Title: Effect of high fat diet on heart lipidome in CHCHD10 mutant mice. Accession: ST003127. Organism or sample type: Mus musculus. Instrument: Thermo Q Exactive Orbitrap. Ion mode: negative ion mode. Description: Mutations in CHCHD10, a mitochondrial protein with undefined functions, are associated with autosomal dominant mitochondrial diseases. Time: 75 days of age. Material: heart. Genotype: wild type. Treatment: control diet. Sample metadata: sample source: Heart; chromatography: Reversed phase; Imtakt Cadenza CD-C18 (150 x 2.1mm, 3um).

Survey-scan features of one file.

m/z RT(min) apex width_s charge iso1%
637.5899 22.02 1.0e7 7 1 42
654.5795 22.02 6.6e6 9 1 41
627.5611 22.02 1.6e6 8 1 41
873.7114 22.02 1.4e6 9 1 47
1009.7494 22.08 2.2e6 9 1 64
709.6104 22.16 1.3e7 7 1 47
682.5919 22.16 5.0e6 7 - -
692.6203 22.18 1.9e7 12 1 50
683.5947 22.21 1.7e7 11 1 45
656.5763 22.21 5.9e6 8 1 45
1493.9495 22.21 2.5e6 9 1 101
666.6050 22.23 4.1e7 8 1 46
325.1847 22.23 8.6e5 372 1 22
1565.9492 22.25 1.1e6 9 1 101
620.5967 22.25 8.8e5 8 1 46
1543.9648 22.27 9.1e6 9 1 101
1419.9340 22.35 1.1e6 9 1 84
1469.9495 22.37 6.3e6 8 1 92
1519.9608 22.37 2.6e6 11 1 92
1443.9338 22.37 9.5e5 8 1 89
1445.9495 22.39 8.5e6 9 1 90
1495.9637 22.45 6.8e7 9 1 94
1517.9445 22.45 1.8e6 9 1 94
706.6355 22.45 8.6e5 13 1 54
680.6197 22.51 2.1e7 8 1 47
1546.9815 22.51 2.3e6 9 1 63
697.6099 22.51 2.1e6 7 1 44
1471.9625 22.53 1.4e7 9 1 87
1521.9777 22.53 8.2e6 8 1 93
1421.9496 22.55 1.8e7 9 1 90
1395.9327 22.55 3.6e6 8 1 89
1447.9643 22.60 2.0e8 10 1 90
723.4788 22.60 3.2e6 9 2 78
1473.9779 22.68 3.8e7 12 1 86
1498.9811 22.68 2.7e7 10 1 53
831.4584 22.70 9.3e5 12 1 53
694.6353 22.72 1.7e7 8 1 48
1523.9927 22.72 3.9e6 10 1 89
1435.9663 22.72 1.3e6 10 1 85
711.6255 22.74 1.5e6 8 1 44
1397.9487 22.78 2.1e6 9 1 88
1423.9653 22.80 9.5e6 13 1 88
1449.9795 22.84 1.1e8 12 1 85
724.4864 22.84 1.3e6 8 2 86
692.0013 22.87 7.7e5 314 - -
1475.9926 22.89 2.4e7 12 1 84
1502.0033 22.91 5.1e6 13 1 60
1527.0128 22.91 1.5e6 11 1 50
708.6512 22.91 9.5e5 8 1 44
1437.9800 22.91 8.2e5 11 1 86
692.9973 22.93 1.5e6 317 1 53
1463.9951 22.95 8.0e5 12 1 92
1399.9639 22.99 1.2e6 13 1 74
1451.9900 23.01 4.4e7 23 1 78
1425.9807 23.01 6.1e6 13 1 85
1478.0044 23.05 1.1e7 21 1 81
1504.0187 23.11 1.6e6 22 1 68
1455.0090 23.21 6.0e6 22 1 43
1427.9964 23.21 5.1e6 11 1 80
1401.9811 23.21 1.7e6 11 1 82
1481.0281 23.23 2.3e6 13 1 49
1403.9968 23.37 2.4e6 11 1 81
1431.0159 23.39 1.1e6 12 1 46
311.1691 23.65 7.8e5 385 1 19
588.8992 27.42 1.3e6 9 1 10
520.9113 27.42 1.3e6 9 1 8
452.9239 27.42 9.4e5 9 1 8
656.8869 27.42 8.5e5 6 1 12
316.9485 27.44 9.0e5 10 1 6
885.5523 27.54 7.9e5 4 1 57
